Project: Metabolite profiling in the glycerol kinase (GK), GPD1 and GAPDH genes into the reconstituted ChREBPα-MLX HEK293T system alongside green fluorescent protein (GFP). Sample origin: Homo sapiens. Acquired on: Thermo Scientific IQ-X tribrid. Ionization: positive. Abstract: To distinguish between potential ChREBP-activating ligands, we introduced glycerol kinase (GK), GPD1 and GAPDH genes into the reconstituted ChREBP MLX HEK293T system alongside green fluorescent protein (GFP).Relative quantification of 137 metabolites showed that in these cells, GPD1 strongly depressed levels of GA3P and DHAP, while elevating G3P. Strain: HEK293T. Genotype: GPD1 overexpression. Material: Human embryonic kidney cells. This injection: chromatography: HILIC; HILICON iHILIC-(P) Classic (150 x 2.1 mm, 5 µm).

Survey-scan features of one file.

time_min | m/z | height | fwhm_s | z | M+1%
5.41 | 104.053 | 9.8e6 | 6 | 1 | 4
5.41 | 171.113 | 1.3e6 | 46 | 1 | 9
5.44 | 228.100 | 2.2e7 | 20 | 1 | 8
5.44 | 133.032 | 1.8e7 | 11 | 1 | 5
5.44 | 189.087 | 1.0e7 | 9 | 1 | 7
5.44 | 172.061 | 2.2e6 | 9 | 1 | 6
5.44 | 187.108 | 2.0e6 | 11 | 1 | 8
5.44 | 148.043 | 1.9e6 | 11 | 1 | 7
5.44 | 213.124 | 1.7e6 | 21 | 1 | 13
5.44 | 217.119 | 1.3e6 | 12 | 1 | 12
5.44 | 306.077 | 8.9e5 | 11 | 1 | 4
5.44 | 241.155 | 6.7e5 | 23 | 1 | 17
5.46 | 177.069 | 1.1e6 | 9 | 1 | 9
5.49 | 104.053 | 6.2e6 | 8 | 1 | 7
5.49 | 220.118 | 9.2e5 | 15 | 1 | 10
5.51 | 248.150 | 1.1e7 | 9 | 1 | 12
5.51 | 186.113 | 2.2e6 | 9 | 1 | 9
5.57 | 112.051 | 2.9e6 | 9 | 1 | 4
5.57 | 244.093 | 2.2e6 | 9 | 1 | 9
5.57 | 138.055 | 1.4e6 | 14 | 1 | 8
5.59 | 205.097 | 2.5e7 | 12 | 1 | 12
5.59 | 188.071 | 1.6e7 | 12 | 1 | 11
5.59 | 159.092 | 2.9e6 | 9 | 1 | 9
5.61 | 130.050 | 2.7e6 | 18 | 1 | 5
5.61 | 221.092 | 6.6e5 | 11 | - | -
5.64 | 160.108 | 2.1e6 | 8 | 1 | 7
5.64 | 243.053 | 1.9e6 | 12 | 1 | 11
5.67 | 150.059 | 2.7e6 | 5 | - | -
5.67 | 232.118 | 2.0e6 | 17 | 1 | 11
5.69 | 104.071 | 5.5e6 | 11 | 1 | 4
5.69 | 280.140 | 2.0e6 | 12 | 1 | 12
5.69 | 170.118 | 9.8e5 | 9 | 1 | 8
5.69 | 223.108 | 8.5e5 | 9 | 1 | 11
5.69 | 262.129 | 7.9e5 | 12 | 1 | 11
5.72 | 178.086 | 4.3e6 | 9 | 1 | 10
5.80 | 157.061 | 6.2e6 | 8 | 1 | 6
5.80 | 150.059 | 2.6e6 | 11 | - | -
5.80 | 713.068 | 2.2e6 | 8 | 1 | 8
5.80 | 711.071 | 1.7e6 | 8 | 1 | 11
5.80 | 258.109 | 1.4e6 | 8 | 1 | 11
5.80 | 709.074 | 9.8e5 | 8 | 1 | 10
5.80 | 717.062 | 9.5e5 | 8 | 1 | 8
5.85 | 194.048 | 6.3e6 | 9 | 1 | 6
5.85 | 148.097 | 2.5e6 | 9 | 1 | 7
5.85 | 117.055 | 7.2e5 | 8 | - | -
5.87 | 166.073 | 3.5e6 | 11 | 1 | 6
5.87 | 72.081 | 2.7e6 | 5 | - | -
5.87 | 135.065 | 1.1e6 | 8 | - | -
5.87 | 153.076 | 9.2e5 | 6 | - | -
5.87 | 155.011 | 8.6e5 | 8 | - | -
5.87 | 99.044 | 8.5e5 | 9 | - | -
5.90 | 239.106 | 7.4e5 | 6 | - | -
5.92 | 72.081 | 1.2e7 | 5 | 1 | 11
5.95 | 130.086 | 4.1e6 | 8 | 1 | 7
5.98 | 118.086 | 1.1e8 | 9 | 1 | 0
5.98 | 72.081 | 2.9e7 | 8 | 1 | 5
5.98 | 119.090 | 6.5e6 | 9 | 1 | 2
6.00 | 70.065 | 1.9e6 | 5 | - | -
6.00 | 240.109 | 1.4e6 | 8 | 1 | 10
6.08 | 278.065 | 1.0e6 | 13 | - | -
6.08 | 127.050 | 8.3e5 | 12 | - | -
6.10 | 116.071 | 5.0e8 | 4 | - | -
6.13 | 194.048 | 1.4e6 | 7 | - | -
6.15 | 116.071 | 1.3e9 | 7 | 1 | 0
6.15 | 70.065 | 7.0e7 | 9 | 1 | 4
6.15 | 118.086 | 1.1e7 | 6 | - | -
6.15 | 132.102 | 3.7e6 | 25 | - | -
6.15 | 368.167 | 2.0e6 | 7 | - | -
6.15 | 231.134 | 1.2e6 | 9 | - | -
6.15 | 115.742 | 1.2e6 | 6 | - | -
6.15 | 284.099 | 1.1e6 | 9 | - | -
6.15 | 86.096 | 1.0e6 | 16 | - | -
6.15 | 250.051 | 9.5e5 | 15 | - | -
6.15 | 266.056 | 7.6e5 | 7 | - | -
6.15 | 322.055 | 6.8e5 | 9 | - | -
6.17 | 117.074 | 8.1e7 | 7 | 1 | 2
6.17 | 157.097 | 7.9e6 | 9 | 1 | 7
6.17 | 114.066 | 3.0e6 | 6 | - | -
6.17 | 131.081 | 2.8e6 | 6 | - | -
6.17 | 144.982 | 1.6e6 | 16 | - | -
6.17 | 204.123 | 1.5e6 | 12 | - | -
6.17 | 146.980 | 6.7e5 | 15 | - | -
6.20 | 228.100 | 1.1e7 | 10 | - | -
6.20 | 212.095 | 5.8e6 | 18 | - | -
6.20 | 717.061 | 1.2e6 | 25 | - | -
6.20 | 327.159 | 8.1e5 | 7 | - | -
6.20 | 128.071 | 7.3e5 | 12 | - | -
6.22 | 70.065 | 2.0e7 | 6 | - | -
6.25 | 170.092 | 1.2e7 | 9 | 1 | 7
6.25 | 156.102 | 1.9e6 | 9 | - | -
6.25 | 277.086 | 1.4e6 | 6 | 1 | 9
6.27 | 219.027 | 8.2e5 | 6 | - | -
6.27 | 124.087 | 7.5e5 | 9 | - | -
6.29 | 180.087 | 2.9e6 | 6 | - | -
6.29 | 85.028 | 1.6e6 | 6 | - | -
6.29 | 127.039 | 1.2e6 | 6 | - | -
6.29 | 173.092 | 1.2e6 | 9 | 1 | 9
6.29 | 145.050 | 1.1e6 | 6 | - | -
6.29 | 198.097 | 8.6e5 | 6 | - | -
6.32 | 224.059 | 7.3e5 | 8 | 1 | 8
6.34 | 218.103 | 1.6e6 | 9 | 1 | 10
6.39 | 204.123 | 4.4e6 | 6 | 1 | 9
6.39 | 713.067 | 2.3e6 | 22 | 1 | 10
6.39 | 711.070 | 1.8e6 | 22 | 1 | 12
6.39 | 709.073 | 1.0e6 | 19 | 1 | 11
6.42 | 159.077 | 9.9e5 | 17 | 1 | 6
6.47 | 350.102 | 1.9e6 | 6 | 1 | 12
6.50 | 136.076 | 1.1e7 | 7 | 1 | 8
6.50 | 247.058 | 1.0e7 | 4 | - | -
6.50 | 362.102 | 2.1e6 | 6 | - | -
6.50 | 289.049 | 1.1e6 | 6 | - | -
6.50 | 192.087 | 9.1e5 | 12 | 1 | 6
6.52 | 182.081 | 1.3e8 | 6 | 1 | 10
6.52 | 165.055 | 1.9e7 | 6 | 1 | 10
6.52 | 170.093 | 1.7e7 | 6 | 1 | 6
6.52 | 189.124 | 5.5e6 | 6 | 1 | 9
6.52 | 132.066 | 3.4e6 | 6 | - | -
6.52 | 428.132 | 2.2e6 | 6 | - | -
6.52 | 123.044 | 1.8e6 | 6 | 1 | 8
6.52 | 198.089 | 1.4e6 | 6 | - | -
6.52 | 114.055 | 1.3e6 | 6 | - | -
6.52 | 285.014 | 1.3e6 | 6 | - | -
6.52 | 147.044 | 1.3e6 | 6 | - | -
6.52 | 380.113 | 1.2e6 | 6 | - | -
6.52 | 238.071 | 1.0e6 | 6 | - | -
6.52 | 146.081 | 9.4e5 | 7 | - | -
6.52 | 174.033 | 8.6e5 | 6 | - | -
6.52 | 119.049 | 8.3e5 | 6 | - | -
6.52 | 275.135 | 8.0e5 | 6 | - | -
6.55 | 162.113 | 2.9e8 | 10 | 1 | 8
6.55 | 163.110 | 8.3e5 | 10 | - | -
6.55 | 103.039 | 8.3e5 | 10 | - | -
6.60 | 162.120 | 2.9e6 | 9 | - | -
6.60 | 162.118 | 2.7e6 | 12 | - | -
6.60 | 162.122 | 1.9e6 | 7 | - | -
6.60 | 213.098 | 1.1e6 | 7 | 1 | 6
6.60 | 133.061 | 8.3e5 | 7 | - | -
6.60 | 90.091 | 8.2e5 | 9 | - | -
6.62 | 178.071 | 3.5e6 | 7 | 1 | 6
6.62 | 263.070 | 3.5e6 | 7 | 1 | 8
6.62 | 252.108 | 3.2e6 | 7 | 1 | 10
6.62 | 166.053 | 2.7e6 | 6 | 1 | 4
6.62 | 70.065 | 8.2e5 | 17 | - | -
6.62 | 320.075 | 7.9e5 | 6 | - | -
6.62 | 134.081 | 7.6e5 | 9 | - | -
6.65 | 282.119 | 8.5e6 | 9 | 1 | 10
6.65 | 147.022 | 1.5e6 | 6 | - | -
6.65 | 262.129 | 1.4e6 | 6 | 1 | 13
6.65 | 204.123 | 1.2e6 | 12 | 1 | 12
6.67 | 146.118 | 1.1e8 | 9 | 1 | 8
6.67 | 160.133 | 4.0e7 | 8 | 1 | 9
6.67 | 349.118 | 2.7e7 | 8 | 1 | 13
6.67 | 310.114 | 4.7e6 | 6 | 1 | 11
6.67 | 274.092 | 2.3e6 | 6 | 1 | 11
6.67 | 292.103 | 1.9e6 | 6 | 1 | 12
6.67 | 348.070 | 1.2e6 | 8 | 1 | 10
6.69 | 144.102 | 6.0e6 | 9 | 1 | 7
6.72 | 104.071 | 4.5e6 | 11 | 1 | 4
6.72 | 129.066 | 2.4e6 | 8 | 1 | 5
6.77 | 118.086 | 2.8e7 | 8 | 1 | 5
6.77 | 100.076 | 2.4e6 | 8 | 1 | 5
6.77 | 148.097 | 1.8e6 | 8 | 1 | 6
6.77 | 87.044 | 1.6e6 | 14 | 1 | 4
6.80 | 175.108 | 9.6e6 | 8 | 1 | 7
6.80 | 171.113 | 1.1e6 | 17 | 1 | 8
6.80 | 132.066 | 1.1e6 | 8 | 1 | 6
6.80 | 102.128 | 8.5e5 | 26 | 1 | 8
6.80 | 213.064 | 7.3e5 | 6 | - | -
6.82 | 176.092 | 4.2e6 | 6 | 1 | 7
6.82 | 229.118 | 1.7e6 | 12 | 1 | 11
6.82 | 151.054 | 1.3e6 | 6 | 1 | 5
6.82 | 156.102 | 1.2e6 | 6 | 1 | 8
6.82 | 295.096 | 1.0e6 | 8 | 1 | 12
6.85 | 117.066 | 1.2e7 | 6 | 1 | 4
6.85 | 189.087 | 1.1e7 | 6 | 1 | 7
6.85 | 284.080 | 1.6e6 | 9 | 1 | 11
6.85 | 131.082 | 9.3e5 | 8 | - | -
6.88 | 90.055 | 1.7e6 | 8 | - | -
6.90 | 108.011 | 8.7e5 | 6 | - | -
6.93 | 126.022 | 4.9e7 | 9 | 1 | 2
6.93 | 251.037 | 1.1e7 | 7 | 1 | 4
6.93 | 102.055 | 7.4e6 | 5 | - | -
6.93 | 74.060 | 4.5e6 | 5 | - | -
6.93 | 501.066 | 2.7e6 | 7 | 1 | 12
6.93 | 626.081 | 1.7e6 | 7 | 1 | 16
6.93 | 376.052 | 1.1e6 | 7 | 1 | 7
6.93 | 143.049 | 7.3e5 | 7 | - | -
6.93 | 751.096 | 6.9e5 | 7 | 1 | 17
6.95 | 745.139 | 7.7e5 | 7 | 1 | 25
6.98 | 245.080 | 3.1e6 | 7 | 1 | 6
6.98 | 495.110 | 2.3e6 | 7 | 1 | 14
6.98 | 620.124 | 1.2e6 | 7 | 1 | 19
7.00 | 120.066 | 9.7e7 | 10 | 1 | 0
7.00 | 102.055 | 2.4e7 | 10 | 1 | 4
7.00 | 74.060 | 1.5e7 | 9 | 1 | 4
7.00 | 121.069 | 4.9e6 | 10 | 1 | 2
7.00 | 84.044 | 7.5e5 | 7 | - | -
7.02 | 104.071 | 1.6e6 | 18 | - | -
7.05 | 212.095 | 5.0e6 | 30 | - | -
7.05 | 385.129 | 1.9e6 | 8 | 1 | 16
7.05 | 252.108 | 1.7e6 | 8 | 1 | 10
7.05 | 234.097 | 9.5e5 | 9 | 1 | 10
7.07 | 188.103 | 7.7e6 | 9 | 1 | 8
7.07 | 74.060 | 7.5e6 | 6 | - | -
7.10 | 318.130 | 2.0e6 | 9 | 1 | 12
7.13 | 228.100 | 1.3e7 | 20 | 1 | 7
7.13 | 162.113 | 6.6e6 | 6 | 1 | 7
7.13 | 343.234 | 2.6e6 | 9 | 1 | 17
7.13 | 146.118 | 2.0e6 | 6 | - | -
7.13 | 182.081 | 1.4e6 | 6 | 1 | 9
7.13 | 172.121 | 8.8e5 | 8 | 2 | 19
7.13 | 250.051 | 7.7e5 | 9 | - | -
7.15 | 120.066 | 1.9e7 | 11 | - | -
7.15 | 291.119 | 7.6e5 | 9 | 1 | 13
7.15 | 290.081 | 7.5e5 | 6 | 1 | 10
7.18 | 309.130 | 1.4e7 | 9 | 1 | 12
7.18 | 347.086 | 1.8e6 | 8 | 1 | 13
7.18 | 272.080 | 1.1e6 | 6 | 1 | 9
7.18 | 331.112 | 9.4e5 | 8 | 1 | 11
7.20 | 147.077 | 8.8e5 | 11 | 1 | 6
7.23 | 132.066 | 3.2e7 | 8 | 1 | 6
7.23 | 170.058 | 2.7e7 | 9 | 1 | 4
7.23 | 339.109 | 2.4e6 | 8 | 1 | 8
7.23 | 72.081 | 1.0e6 | 9 | - | -
7.25 | 86.060 | 1.7e6 | 7 | 1 | 4
7.28 | 110.071 | 4.8e6 | 7 | 1 | 5
7.28 | 325.128 | 2.8e6 | 6 | - | -
7.28 | 238.092 | 2.0e6 | 9 | - | -
7.28 | 251.124 | 7.6e5 | 6 | - | -
7.30 | 156.077 | 1.4e8 | 6 | 1 | 7
7.30 | 90.055 | 1.0e8 | 9 | 1 | 0
7.30 | 288.075 | 1.3e7 | 6 | 1 | 9
7.30 | 91.058 | 3.7e6 | 9 | 1 | 14
7.30 | 114.066 | 2.6e6 | 33 | - | -
7.30 | 138.066 | 2.5e6 | 6 | - | -
7.30 | 301.127 | 2.0e6 | 6 | - | -
7.30 | 118.086 | 2.0e6 | 18 | - | -
7.30 | 157.074 | 1.4e6 | 6 | - | -
7.30 | 132.070 | 1.3e6 | 12 | - | -
7.30 | 247.140 | 1.3e6 | 6 | - | -
7.30 | 270.064 | 9.1e5 | 6 | - | -
7.30 | 377.123 | 7.4e5 | 6 | - | -
7.35 | 90.057 | 8.1e5 | 9 | 1 | 13
7.37 | 666.133 | 3.4e6 | 10 | 1 | 24
7.37 | 110.027 | 1.3e6 | 6 | - | -
7.40 | 132.077 | 4.7e8 | 12 | 1 | 0
7.40 | 263.146 | 2.6e7 | 7 | 1 | 9
7.40 | 133.080 | 2.4e7 | 12 | 1 | 1
7.40 | 133.074 | 5.1e6 | 12 | 1 | 2
7.40 | 525.286 | 1.3e6 | 6 | - | -
7.40 | 170.033 | 7.9e5 | 6 | - | -
7.42 | 389.180 | 8.5e6 | 7 | 1 | 13
7.45 | 258.110 | 1.3e8 | 12 | 1 | 9
7.45 | 110.027 | 1.5e7 | 7 | 1 | 2
7.45 | 515.213 | 2.9e6 | 6 | 1 | 18
7.45 | 132.071 | 1.9e6 | 4 | - | -
7.45 | 92.016 | 1.3e6 | 7 | - | -
7.45 | 284.107 | 8.1e5 | 10 | - | -
7.47 | 104.107 | 1.8e6 | 10 | 1 | 7
7.47 | 348.071 | 1.5e6 | 12 | 1 | 13
7.52 | 83.060 | 2.7e6 | 7 | - | -
7.52 | 362.084 | 8.0e5 | 13 | - | -
7.54 | 308.091 | 1.8e8 | 9 | 1 | 10
7.54 | 129.066 | 6.5e7 | 7 | 1 | 5
7.54 | 615.175 | 6.3e6 | 7 | 1 | 22
7.54 | 179.049 | 3.5e6 | 9 | - | -
7.54 | 77.022 | 8.0e5 | 6 | - | -
7.54 | 77.023 | 7.2e5 | 7 | - | -
7.57 | 330.073 | 1.2e6 | 9 | - | -
7.59 | 133.061 | 6.7e6 | 9 | 1 | 4
7.59 | 101.071 | 6.7e6 | 6 | 1 | 6
7.59 | 130.046 | 7.9e5 | 10 | - | -
7.62 | 90.055 | 3.7e6 | 12 | - | -
7.62 | 346.048 | 1.9e6 | 10 | 1 | 11
7.64 | 147.076 | 5.5e8 | 9 | 1 | 5
7.64 | 130.050 | 2.7e8 | 9 | 1 | 0
7.64 | 148.061 | 2.0e8 | 10 | 1 | 5
7.64 | 84.044 | 2.7e7 | 10 | 1 | 5
7.64 | 131.053 | 1.4e7 | 10 | 1 | 10
7.64 | 102.055 | 1.3e7 | 6 | 1 | 6
7.64 | 114.066 | 4.1e6 | 13 | - | -
7.64 | 171.149 | 1.2e6 | 16 | - | -
7.64 | 375.199 | 7.4e5 | 7 | - | -
7.64 | 304.114 | 7.4e5 | 7 | - | -
7.66 | 132.077 | 8.1e6 | 12 | - | -
7.66 | 123.055 | 1.8e6 | 6 | - | -
7.66 | 236.150 | 7.0e5 | 9 | - | -
7.69 | 102.055 | 9.2e6 | 12 | 1 | 8
7.69 | 194.048 | 5.5e6 | 6 | - | -
7.69 | 177.022 | 9.3e5 | 6 | - | -
7.71 | 664.117 | 7.1e7 | 6 | 1 | 26
7.71 | 132.077 | 2.9e7 | 16 | - | -
7.71 | 73.790 | 1.5e6 | 6 | - | -
7.71 | 73.792 | 1.2e6 | 6 | - | -
7.71 | 542.069 | 8.4e5 | 6 | - | -
7.71 | 229.103 | 7.4e5 | 10 | - | -
7.71 | 702.073 | 6.7e5 | 6 | - | -
7.74 | 123.055 | 7.9e6 | 15 | 1 | 6
7.74 | 146.093 | 5.1e6 | 6 | - | -
7.81 | 90.055 | 2.2e7 | 9 | 1 | 3
7.81 | 87.044 | 7.4e6 | 4 | - | -
7.84 | 134.045 | 4.8e6 | 7 | 1 | 5
7.86 | 104.071 | 7.0e7 | 7 | 1 | 5
7.86 | 87.044 | 2.2e7 | 7 | 1 | 4
7.86 | 90.055 | 1.7e7 | 6 | 1 | 4
7.86 | 86.060 | 1.2e7 | 6 | 1 | 4
7.86 | 162.076 | 6.1e6 | 7 | 1 | 7
7.86 | 117.066 | 1.8e6 | 7 | 1 | 4
7.86 | 144.066 | 9.0e5 | 7 | 1 | 5
7.86 | 274.069 | 8.9e5 | 7 | - | -
7.86 | 470.145 | 7.2e5 | 9 | 1 | 18
7.89 | 228.100 | 1.1e7 | 9 | - | -
7.89 | 245.113 | 5.6e6 | 6 | 1 | 10
7.89 | 106.050 | 3.8e6 | 7 | 1 | 3
7.89 | 323.145 | 1.5e6 | 6 | 1 | 12
7.89 | 310.114 | 9.6e5 | 6 | 1 | 9
7.89 | 285.120 | 8.0e5 | 6 | 1 | 10
7.91 | 212.095 | 5.0e6 | 7 | 1 | 8
7.91 | 76.039 | 4.0e6 | 7 | 1 | 2
7.91 | 266.124 | 8.0e5 | 6 | - | -
7.91 | 768.123 | 7.8e5 | 9 | 1 | 26
7.94 | 156.042 | 3.5e6 | 9 | 1 | 3
7.94 | 118.086 | 2.5e6 | 10 | 1 | 5
7.94 | 192.033 | 1.4e6 | 8 | 1 | 6
7.96 | 339.109 | 1.6e6 | 8 | 1 | 12
7.99 | 262.051 | 3.3e6 | 12 | 1 | 3
7.99 | 206.055 | 1.5e6 | 8 | - | -
8.01 | 184.073 | 2.5e8 | 13 | 1 | 6
8.01 | 367.140 | 5.0e7 | 8 | 1 | 11
8.01 | 550.206 | 3.7e6 | 6 | 1 | 19
8.01 | 222.029 | 1.6e6 | 10 | 1 | 6
8.01 | 185.071 | 7.2e5 | 12 | - | -
8.04 | 216.063 | 1.0e7 | 9 | 1 | 6
8.04 | 184.083 | 1.8e6 | 12 | - | -
8.04 | 198.053 | 1.4e6 | 9 | 1 | 9
8.04 | 399.130 | 1.3e6 | 9 | 1 | 12
8.04 | 86.096 | 8.8e5 | 8 | 1 | 6
8.09 | 184.065 | 1.5e6 | 15 | - | -
8.11 | 356.087 | 7.2e5 | 7 | 1 | 12
8.13 | 173.021 | 1.4e7 | 7 | 1 | 3
8.13 | 98.984 | 3.7e6 | 7 | - | -
8.13 | 345.035 | 3.3e6 | 6 | 1 | 7
8.13 | 361.183 | 1.3e6 | 7 | 1 | 14
8.13 | 364.073 | 9.2e5 | 10 | 1 | 11
8.13 | 227.114 | 6.8e5 | 9 | 1 | 15
8.21 | 176.103 | 4.9e6 | 6 | 1 | 5
8.21 | 159.076 | 2.2e6 | 8 | 1 | 7
8.23 | 260.053 | 8.4e5 | 8 | - | -
8.23 | 104.071 | 7.9e5 | 10 | - | -
8.31 | 608.090 | 1.5e7 | 7 | 1 | 20
8.31 | 204.087 | 1.3e7 | 7 | 1 | 8
8.31 | 138.055 | 2.7e6 | 7 | 1 | 7
8.31 | 168.066 | 1.3e6 | 7 | 1 | 6
8.31 | 405.010 | 1.1e6 | 7 | 1 | 12
8.33 | 186.076 | 4.5e6 | 7 | 1 | 9
8.33 | 819.125 | 3.2e6 | 7 | 1 | 26
8.33 | 258.110 | 1.7e6 | 22 | - | -
8.33 | 144.066 | 7.8e5 | 9 | 1 | 7
8.36 | 90.055 | 1.7e6 | 66 | - | -
8.36 | 395.110 | 1.3e6 | 9 | 1 | 12
8.36 | 213.041 | 9.7e5 | 9 | - | -
8.36 | 616.046 | 8.9e5 | 7 | 1 | 17
8.38 | 212.043 | 9.0e7 | 9 | 1 | 4
8.38 | 423.080 | 1.1e7 | 7 | 1 | 9
8.38 | 634.116 | 2.2e6 | 7 | 1 | 16
8.38 | 194.033 | 1.1e6 | 9 | 1 | 4
8.43 | 114.066 | 8.2e6 | 15 | 1 | 4
8.46 | 239.032 | 8.0e5 | 9 | 1 | 8
8.48 | 615.155 | 6.9e5 | 9 | 1 | 26
8.51 | 324.060 | 1.3e6 | 8 | 1 | 10
8.61 | 428.037 | 2.2e7 | 6 | 1 | 11
8.61 | 335.074 | 3.2e6 | 6 | 1 | 10
8.61 | 136.062 | 1.0e6 | 11 | 1 | 7
8.61 | 855.067 | 7.5e5 | 7 | 1 | 25
8.63 | 209.059 | 8.3e5 | 9 | 1 | 6
8.68 | 248.077 | 4.2e6 | 18 | 1 | 10
8.71 | 205.082 | 9.1e5 | 8 | 1 | 8
8.76 | 132.077 | 1.4e7 | 17 | 1 | 4
8.76 | 147.077 | 4.1e6 | 18 | 1 | 5
8.76 | 258.110 | 2.3e6 | 18 | 1 | 8
8.76 | 130.050 | 1.7e6 | 26 | - | -
8.81 | 385.128 | 7.5e5 | 8 | 1 | 16
8.84 | 298.097 | 7.1e5 | 16 | 1 | 11
8.89 | 191.066 | 9.1e5 | 9 | 1 | 6
8.92 | 399.145 | 6.7e6 | 9 | 1 | 17
8.92 | 134.027 | 1.8e6 | 8 | 1 | 4
8.92 | 160.043 | 7.8e5 | 9 | 1 | 6
8.94 | 223.075 | 4.4e7 | 9 | 1 | 8
8.94 | 261.031 | 9.3e5 | 9 | 1 | 7
9.00 | 310.114 | 9.6e5 | 8 | 1 | 14
9.00 | 243.074 | 8.2e5 | 8 | 1 | 6
9.07 | 405.010 | 3.9e6 | 9 | 1 | 11
9.07 | 584.090 | 1.5e6 | 8 | 1 | 18
9.07 | 422.037 | 7.5e5 | 9 | 1 | 10
9.15 | 228.100 | 1.3e7 | 48 | 1 | 6
9.15 | 130.050 | 1.5e6 | 23 | - | -
9.23 | 104.071 | 1.0e6 | 27 | - | -
9.23 | 171.113 | 7.2e5 | 44 | 1 | 10
9.31 | 405.010 | 1.1e6 | 8 | 1 | 8
9.31 | 422.037 | 9.3e5 | 8 | 1 | 12
